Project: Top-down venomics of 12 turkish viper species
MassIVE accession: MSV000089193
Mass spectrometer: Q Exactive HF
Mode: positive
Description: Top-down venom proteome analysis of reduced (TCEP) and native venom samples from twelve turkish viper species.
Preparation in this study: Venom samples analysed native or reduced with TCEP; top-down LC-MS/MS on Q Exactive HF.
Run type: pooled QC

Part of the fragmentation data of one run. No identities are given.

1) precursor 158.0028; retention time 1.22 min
• 53.0393 = 4
• 78.9976 = 13
• 97.0080 = 25
• 106.9923 = 37
• 111.9687 = 4
• 125.0027 = 100

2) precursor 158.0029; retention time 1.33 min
• 53.0393 = 4
• 63.0028 = 3
• 78.9976 = 13
• 95.0495 = 4
• 97.0081 = 25
• 106.9923 = 38
• 111.9689 = 4
• 113.0601 = 3
• 125.0027 = 100
• 141.0007 = 3

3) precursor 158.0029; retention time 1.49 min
• 53.0392 = 5
• 78.9976 = 13
• 95.0498 = 3
• 97.0081 = 25
• 106.9923 = 35
• 111.9687 = 3
• 125.0027 = 100

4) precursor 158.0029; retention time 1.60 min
• 53.0393 = 5
• 78.9976 = 13
• 95.0498 = 3
• 97.0081 = 25
• 106.9923 = 36
• 111.9685 = 4
• 125.0027 = 100
• 134.9732 = 3

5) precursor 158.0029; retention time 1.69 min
• 53.0393 = 5
• 63.0028 = 3
• 78.9977 = 12
• 97.0081 = 26
• 106.9923 = 37
• 111.9688 = 4
• 125.0027 = 100

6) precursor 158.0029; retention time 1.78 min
• 53.0393 = 5
• 78.9976 = 13
• 95.0497 = 4
• 97.0080 = 27
• 106.9923 = 37
• 111.9685 = 3
• 116.9617 = 3
• 125.0027 = 100
• 134.9728 = 3

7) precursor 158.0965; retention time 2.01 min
• 53.0393 = 5
• 55.9351 = 4
• 78.9977 = 11
• 95.0497 = 3
• 97.0081 = 24
• 106.9923 = 35
• 125.0028 = 100
• 134.9725 = 4
• 146.9615 = 4
• 158.0965 = 94

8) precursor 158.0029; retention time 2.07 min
• 53.0393 = 4
• 78.9977 = 13
• 95.0497 = 4
• 97.0081 = 26
• 106.9923 = 37
• 113.0602 = 3
• 116.9615 = 3
• 125.0028 = 100
• 134.9729 = 5

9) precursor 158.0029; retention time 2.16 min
• 53.0394 = 4
• 78.9977 = 12
• 95.0499 = 3
• 97.0081 = 26
• 106.9923 = 38
• 111.9687 = 3
• 113.0600 = 4
• 125.0027 = 100
• 134.9727 = 4

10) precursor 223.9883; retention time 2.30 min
• 150.1001 = 36
• 153.9593 = 23
• 155.9748 = 100
• 156.9827 = 24
• 159.9463 = 20
• 160.0841 = 18
• 177.9565 = 90
• 178.0954 = 71
• 187.0928 = 42
• 200.9725 = 68

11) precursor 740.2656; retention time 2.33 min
• 57.0704 = 11
• 74.0971 = 100
• 282.2935 = 5
• 529.0941 = 5

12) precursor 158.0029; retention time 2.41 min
• 53.0393 = 5
• 78.9976 = 13
• 97.0080 = 26
• 106.9923 = 31
• 125.0026 = 100
• 134.9724 = 3

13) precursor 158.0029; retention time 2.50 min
• 53.0393 = 4
• 75.9359 = 4
• 78.9976 = 12
• 97.0081 = 29
• 106.9923 = 35
• 113.0602 = 3
• 116.9612 = 3
• 125.0028 = 100
• 134.9721 = 4

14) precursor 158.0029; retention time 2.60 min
• 53.0393 = 3
• 78.9976 = 14
• 97.0080 = 26
• 106.9923 = 34
• 116.9617 = 4
• 125.0027 = 100
• 134.9724 = 4

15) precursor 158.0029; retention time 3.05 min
• 53.0392 = 5
• 75.9357 = 3
• 78.9977 = 14
• 97.0081 = 24
• 106.9923 = 36
• 113.0602 = 4
• 116.9619 = 4
• 125.0027 = 100
• 134.9724 = 5

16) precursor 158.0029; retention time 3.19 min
• 53.0393 = 4
• 78.9977 = 15
• 95.0494 = 3
• 97.0080 = 27
• 106.9923 = 38
• 113.0600 = 4
• 116.9622 = 3
• 125.0027 = 100
• 134.9722 = 4

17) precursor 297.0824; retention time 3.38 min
• 73.0473 = 40
• 91.0577 = 25
• 223.9243 = 31
• 266.9998 = 29
• 267.0850 = 34
• 268.9964 = 31
• 281.0526 = 50
• 283.0276 = 93
• 285.0285 = 100
• 292.7973 = 18

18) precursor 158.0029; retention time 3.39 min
• 53.0393 = 5
• 72.0814 = 3
• 78.9976 = 11
• 95.0495 = 3
• 97.0080 = 25
• 106.9923 = 33
• 113.0602 = 4
• 116.9613 = 4
• 125.0026 = 100
• 134.9724 = 6

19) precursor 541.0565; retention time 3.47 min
• 68.0501 = 4
• 92.0500 = 4
• 108.0448 = 20
• 116.0280 = 4
• 156.0114 = 100
• 271.0318 = 37

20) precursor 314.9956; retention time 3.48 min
• 124.0570 = 5
• 219.0479 = 15
• 219.0741 = 11
• 303.3331 = 6
• 314.9955 = 100

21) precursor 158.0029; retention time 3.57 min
• 53.0393 = 4
• 63.0027 = 4
• 78.9975 = 12
• 95.0493 = 3
• 97.0080 = 30
• 106.9923 = 37
• 113.0600 = 4
• 116.9616 = 4
• 125.0027 = 100
• 134.9725 = 5

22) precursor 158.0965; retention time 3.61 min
• 53.0394 = 5
• 72.0813 = 4
• 78.9977 = 13
• 97.0081 = 26
• 106.9923 = 36
• 113.0600 = 4
• 116.9618 = 5
• 125.0027 = 100
• 134.9722 = 5
• 158.0965 = 96

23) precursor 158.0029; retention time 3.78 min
• 53.0393 = 5
• 72.0813 = 4
• 78.9976 = 14
• 97.0081 = 27
• 106.9923 = 38
• 113.0599 = 4
• 116.9624 = 3
• 125.0027 = 100
• 134.9727 = 5
• 148.0185 = 4

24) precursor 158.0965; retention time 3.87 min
• 53.0392 = 4
• 78.9976 = 13
• 95.0496 = 4
• 97.0080 = 26
• 106.9923 = 38
• 113.0599 = 4
• 116.9621 = 4
• 125.0027 = 95
• 134.9729 = 5
• 158.0965 = 100

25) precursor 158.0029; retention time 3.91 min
• 53.0394 = 5
• 72.0813 = 3
• 78.9975 = 12
• 95.0496 = 5
• 97.0081 = 26
• 106.9922 = 37
• 113.0597 = 4
• 116.9616 = 5
• 125.0027 = 100
• 134.9724 = 5

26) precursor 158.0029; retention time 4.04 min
• 53.0393 = 4
• 75.9359 = 4
• 78.9976 = 14
• 92.0500 = 5
• 95.0495 = 4
• 97.0080 = 26
• 106.9923 = 36
• 108.0448 = 7
• 125.0027 = 100
• 134.9724 = 4

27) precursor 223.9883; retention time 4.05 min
• 150.0996 = 23
• 155.9747 = 100
• 156.0114 = 25
• 156.9830 = 21
• 177.9566 = 66
• 178.0949 = 40
• 186.0851 = 17
• 187.0933 = 68
• 189.0039 = 26
• 200.9724 = 62

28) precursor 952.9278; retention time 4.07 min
• 223.9335 = 11
• 328.9840 = 7
• 485.9666 = 7
• 526.7823 = 5
• 629.1193 = 6
• 644.9344 = 52
• 645.9336 = 6
• 646.9327 = 100
• 662.9424 = 15
• 664.9415 = 17

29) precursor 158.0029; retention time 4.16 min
• 53.0393 = 3
• 72.0814 = 3
• 78.9977 = 13
• 97.0080 = 22
• 106.9923 = 37
• 113.0603 = 4
• 116.9622 = 3
• 125.0027 = 100
• 134.9724 = 4
• 148.0186 = 3

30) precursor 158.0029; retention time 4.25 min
• 53.0393 = 4
• 72.0813 = 3
• 75.9359 = 3
• 78.9976 = 13
• 97.0080 = 26
• 106.9922 = 36
• 113.0601 = 4
• 116.9613 = 4
• 125.0027 = 100
• 134.9730 = 5

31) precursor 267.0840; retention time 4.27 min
• 113.9642 = 12
• 175.0759 = 9
• 215.8939 = 9
• 221.0809 = 9
• 243.8880 = 6
• 267.0843 = 100

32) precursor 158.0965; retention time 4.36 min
• 53.0393 = 5
• 75.9360 = 3
• 78.9977 = 16
• 97.0080 = 30
• 106.9924 = 37
• 113.0599 = 4
• 116.9623 = 4
• 125.0027 = 100
• 134.9728 = 5
• 158.0965 = 100

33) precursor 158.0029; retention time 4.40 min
• 53.0394 = 4
• 72.0813 = 3
• 75.9359 = 3
• 78.9976 = 13
• 97.0081 = 26
• 106.9923 = 37
• 113.0601 = 3
• 116.9613 = 5
• 125.0027 = 100
• 134.9728 = 5

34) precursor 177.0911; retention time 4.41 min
• 59.0499 = 13
• 79.0548 = 16
• 91.0545 = 16
• 93.0705 = 22
• 107.0858 = 13
• 121.1017 = 15
• 131.0857 = 77
• 149.0965 = 31
• 159.0805 = 20
• 177.0895 = 100

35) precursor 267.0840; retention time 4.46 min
• 175.0748 = 10
• 184.9916 = 19
• 203.0686 = 6
• 221.0800 = 8
• 221.8862 = 14
• 239.0399 = 10
• 267.0841 = 100

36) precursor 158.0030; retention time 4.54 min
• 53.0393 = 4
• 72.0813 = 3
• 78.9976 = 15
• 95.0495 = 3
• 97.0081 = 27
• 106.9923 = 37
• 113.0599 = 4
• 125.0027 = 100
• 134.9727 = 5
• 148.0186 = 4

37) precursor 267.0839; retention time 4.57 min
• 75.0237 = 5
• 90.9476 = 9
• 109.0649 = 6
• 113.9640 = 10
• 175.0755 = 10
• 184.9921 = 11
• 218.2410 = 30
• 267.0844 = 100

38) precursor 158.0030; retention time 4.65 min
• 53.0392 = 4
• 72.0813 = 3
• 78.9976 = 11
• 95.0493 = 3
• 97.0080 = 27
• 106.9923 = 35
• 113.0598 = 4
• 125.0027 = 100
• 134.9720 = 5
• 148.0184 = 3

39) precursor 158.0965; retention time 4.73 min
• 78.9976 = 13
• 95.0496 = 4
• 97.0080 = 27
• 106.9923 = 40
• 113.0598 = 4
• 116.9621 = 4
• 125.0027 = 100
• 134.9731 = 5
• 148.0185 = 4
• 158.0965 = 95

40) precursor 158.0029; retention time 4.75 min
• 53.0392 = 4
• 78.9976 = 14
• 97.0080 = 24
• 106.9923 = 35
• 113.0601 = 3
• 125.0027 = 100
• 134.9725 = 5
• 148.0181 = 3

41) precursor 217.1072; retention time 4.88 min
• 55.0550 = 10
• 83.0495 = 23
• 89.0601 = 19
• 101.0602 = 21
• 111.0444 = 67
• 129.0545 = 14
• 155.0703 = 100
• 173.0807 = 73
• 199.0966 = 6
• 217.1058 = 51

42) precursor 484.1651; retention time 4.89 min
• 166.0599 = 6
• 184.1611 = 6
• 207.9099 = 7
• 223.9388 = 7
• 266.1388 = 10
• 298.1312 = 32
• 450.1678 = 6
• 484.1656 = 100

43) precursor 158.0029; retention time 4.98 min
• 63.0027 = 4
• 75.9358 = 3
• 78.9976 = 14
• 95.0494 = 4
• 97.0081 = 29
• 106.9923 = 38
• 113.0599 = 5
• 125.0028 = 100
• 134.9725 = 5
• 148.0185 = 4

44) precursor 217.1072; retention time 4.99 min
• 55.0550 = 16
• 83.0499 = 24
• 89.0604 = 14
• 101.0602 = 13
• 111.0443 = 72
• 127.0759 = 8
• 129.0548 = 12
• 155.0706 = 100
• 173.0809 = 69
• 217.1060 = 52

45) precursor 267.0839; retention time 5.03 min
• 55.0179 = 6
• 131.9737 = 8
• 137.0596 = 6
• 175.0753 = 11
• 221.0802 = 12
• 267.0846 = 100

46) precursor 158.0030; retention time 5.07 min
• 53.0393 = 5
• 75.9361 = 3
• 78.9976 = 14
• 97.0081 = 25
• 106.9923 = 37
• 113.0600 = 4
• 116.9624 = 4
• 125.0027 = 100
• 134.9725 = 5
• 148.0184 = 4

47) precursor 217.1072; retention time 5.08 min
• 55.0548 = 11
• 83.0496 = 28
• 89.0599 = 12
• 101.0599 = 21
• 111.0443 = 67
• 129.0546 = 20
• 155.0703 = 100
• 173.0810 = 67
• 199.0959 = 9
• 217.1060 = 54

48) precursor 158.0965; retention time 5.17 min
• 63.0026 = 4
• 72.0812 = 4
• 75.9359 = 3
• 78.9976 = 12
• 97.0080 = 27
• 106.9923 = 34
• 113.0602 = 5
• 125.0027 = 94
• 134.9725 = 4
• 158.0964 = 100

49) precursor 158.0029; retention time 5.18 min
• 53.0392 = 4
• 78.9976 = 13
• 97.0080 = 27
• 106.9923 = 37
• 113.0598 = 4
• 116.9623 = 4
• 125.0027 = 100
• 134.9725 = 5

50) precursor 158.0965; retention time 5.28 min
• 53.0391 = 4
• 72.0815 = 5
• 78.9976 = 14
• 95.0493 = 4
• 97.0080 = 28
• 106.9923 = 36
• 113.0602 = 5
• 125.0027 = 100
• 134.9724 = 4
• 158.0964 = 100

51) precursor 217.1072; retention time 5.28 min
• 55.0548 = 11
• 83.0497 = 26
• 89.0599 = 20
• 101.0600 = 16
• 111.0444 = 70
• 129.0545 = 18
• 155.0705 = 100
• 173.0810 = 65
• 199.0959 = 12
• 217.1057 = 66

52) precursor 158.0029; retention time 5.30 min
• 53.0393 = 4
• 72.0813 = 3
• 78.9976 = 14
• 97.0080 = 26
• 106.9923 = 33
• 113.0597 = 4
• 116.9622 = 4
• 125.0026 = 100
• 134.9725 = 4
• 148.0184 = 4

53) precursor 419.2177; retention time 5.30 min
• 57.0705 = 5
• 71.0861 = 4
• 74.0971 = 25
• 149.0233 = 4
• 223.9456 = 3
• 282.0753 = 3
• 300.0867 = 100
• 318.0972 = 40
• 346.1297 = 7

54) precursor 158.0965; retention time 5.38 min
• 53.0392 = 4
• 72.0812 = 4
• 78.9976 = 15
• 97.0080 = 26
• 106.9923 = 37
• 116.9624 = 4
• 125.0027 = 100
• 134.9723 = 5
• 148.0183 = 4
• 158.0964 = 99

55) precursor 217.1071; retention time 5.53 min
• 55.0550 = 10
• 83.0499 = 24
• 89.0601 = 15
• 101.0599 = 17
• 111.0444 = 71
• 129.0545 = 18
• 155.0703 = 100
• 173.0810 = 82
• 193.9484 = 7
• 217.1059 = 64

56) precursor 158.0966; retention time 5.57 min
• 53.0393 = 4
• 78.9977 = 12
• 97.0081 = 25
• 106.9923 = 34
• 113.0603 = 4
• 116.9623 = 4
• 125.0028 = 90
• 134.9726 = 3
• 148.0185 = 4
• 158.0965 = 100

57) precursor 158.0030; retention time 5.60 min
• 53.0393 = 3
• 72.0814 = 4
• 78.9976 = 12
• 97.0081 = 24
• 106.9923 = 37
• 113.0598 = 4
• 116.9623 = 3
• 125.0028 = 100
• 134.9729 = 4
• 148.0186 = 4

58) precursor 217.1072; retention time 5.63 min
• 55.0550 = 15
• 80.9482 = 14
• 83.0496 = 27
• 89.0602 = 18
• 101.0600 = 18
• 111.0443 = 65
• 129.0548 = 16
• 155.0703 = 100
• 173.0810 = 67
• 217.1058 = 60

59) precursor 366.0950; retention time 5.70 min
• 74.0971 = 11
• 204.1702 = 6
• 223.9327 = 8
• 223.9537 = 9
• 366.0949 = 100

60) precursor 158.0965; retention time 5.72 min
• 53.0395 = 4
• 72.0813 = 4
• 78.9976 = 12
• 97.0081 = 26
• 106.9923 = 33
• 116.9623 = 4
• 125.0027 = 95
• 134.9725 = 3
• 148.0191 = 4
• 158.0965 = 100
